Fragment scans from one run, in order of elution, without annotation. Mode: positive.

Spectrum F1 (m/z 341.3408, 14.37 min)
107.125:755,
121.109:711,
135.128:923,
149.089:1166,
163.131:1268,
164.166:797,
177.136:787,
189.168:673,
203.140:820,
217.147:1098,
231.212:1167,
233.225:658,
269.196:742,
271.194:743,
304.301:8398,
305.341:1246,
322.282:10000,
323.295:813

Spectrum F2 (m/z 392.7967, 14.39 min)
149.011:2959,
150.068:448,
167.063:752,
199.136:709,
227.116:447,
249.165:619,
253.162:520,
267.147:1586,
268.154:10000,
269.141:2505,
279.071:1855,
281.156:1049,
289.144:472,
321.200:425,
333.186:935,
373.191:508,
375.180:448,
376.255:460

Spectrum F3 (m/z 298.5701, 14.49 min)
109.111:1617,
156.990:2479,
172.020:2764,
179.115:1136,
184.125:7446,
200.017:1295,
213.991:8193,
237.209:2874,
240.209:6196,
253.055:4019,
254.303:10000,
255.178:1005,
263.116:3079,
269.302:2218,
279.116:6948,
280.208:4185,
280.897:7573

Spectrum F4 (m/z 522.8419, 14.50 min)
255.147:457,
270.322:10000,
271.241:760,
296.320:954,
298.343:8125,
299.301:2150,
327.211:409,
330.959:446,
395.117:579,
419.202:544,
423.270:657,
439.050:1309,
441.214:585,
477.418:756,
483.247:583,
499.331:595,
500.045:377,
504.281:823

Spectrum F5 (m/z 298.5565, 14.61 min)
147.053:1259,
173.115:1913,
186.147:6426,
199.990:1864,
203.116:1333,
227.057:7622,
227.212:1567,
238.266:552,
240.084:3652,
251.115:818,
253.210:6831,
254.270:1061,
255.050:10000,
256.240:2435,
263.203:1847,
265.237:555,
266.799:558

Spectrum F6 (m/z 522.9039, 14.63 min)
239.038:925,
255.060:989,
283.127:1085,
297.192:4756,
298.345:10000,
299.309:1779,
351.182:1350,
407.275:1860,
423.295:1326,
439.162:2515,
441.113:2671,
465.346:7871,
477.317:941,
479.303:1106,
503.299:2266,
504.434:2389,
505.386:2915,
506.333:1027

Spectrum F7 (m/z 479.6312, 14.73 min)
188.083:943,
197.067:10000,
198.076:1527,
239.116:1004,
307.136:1448,
338.233:850,
353.087:925,
355.186:1326,
360.147:677,
411.147:743,
423.231:871,
433.210:931,
435.242:2079,
443.505:740,
456.836:938,
459.370:856,
461.232:1343,
462.238:2146

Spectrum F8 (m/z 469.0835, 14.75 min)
197.046:2205,
239.102:3345,
283.145:2258,
311.036:1995,
355.095:1591,
369.208:2224,
411.233:1670,
413.166:2168,
422.149:2878,
422.464:1608,
423.162:2024,
431.106:2098,
436.403:1827,
449.272:2305,
450.319:3499,
451.306:10000,
452.265:6543,
467.447:2603

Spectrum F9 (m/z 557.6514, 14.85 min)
176.022:4783,
233.121:3076,
246.866:3611,
256.147:3811,
265.047:5361,
312.303:3376,
371.259:6338,
426.240:5107,
431.155:4351,
433.147:3816,
471.436:5210,
513.398:5454,
514.310:2927,
517.179:3093,
523.681:5063,
539.360:4780,
540.272:10000,
541.022:2837

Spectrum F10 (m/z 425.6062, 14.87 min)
154.968:2495,
171.057:2268,
173.129:1946,
196.064:2269,
225.137:2018,
226.192:1724,
228.241:1785,
229.034:2642,
351.272:4055,
353.336:2286,
365.275:2964,
377.866:2125,
379.220:2690,
389.161:2152,
405.194:2003,
407.258:10000,
408.333:4380,
421.237:2206

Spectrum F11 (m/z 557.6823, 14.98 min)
194.085:1774,
220.986:1830,
312.019:2233,
346.836:2385,
351.076:1980,
371.172:8447,
388.053:1766,
429.149:2817,
453.335:2886,
477.331:1880,
501.269:2568,
513.261:5503,
521.432:2428,
538.475:3152,
538.904:2688,
539.322:10000,
540.240:5898,
541.194:5283

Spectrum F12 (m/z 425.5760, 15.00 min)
255.067:1136,
301.203:880,
307.150:1305,
315.107:2247,
327.053:861,
342.353:1222,
351.315:1156,
357.044:864,
365.144:2385,
367.201:1510,
377.183:1051,
378.258:2871,
379.170:2620,
381.145:865,
405.345:997,
406.300:1099,
407.284:10000,
408.186:4319

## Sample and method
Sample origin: Fungi
MS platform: amaZon X
Preparation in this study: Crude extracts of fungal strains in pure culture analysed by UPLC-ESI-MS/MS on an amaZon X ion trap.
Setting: root endosphere isolate
Material: crude extract of pure fungal culture
Method: UPLC-ESI-MS/MS, amaZon X
Project: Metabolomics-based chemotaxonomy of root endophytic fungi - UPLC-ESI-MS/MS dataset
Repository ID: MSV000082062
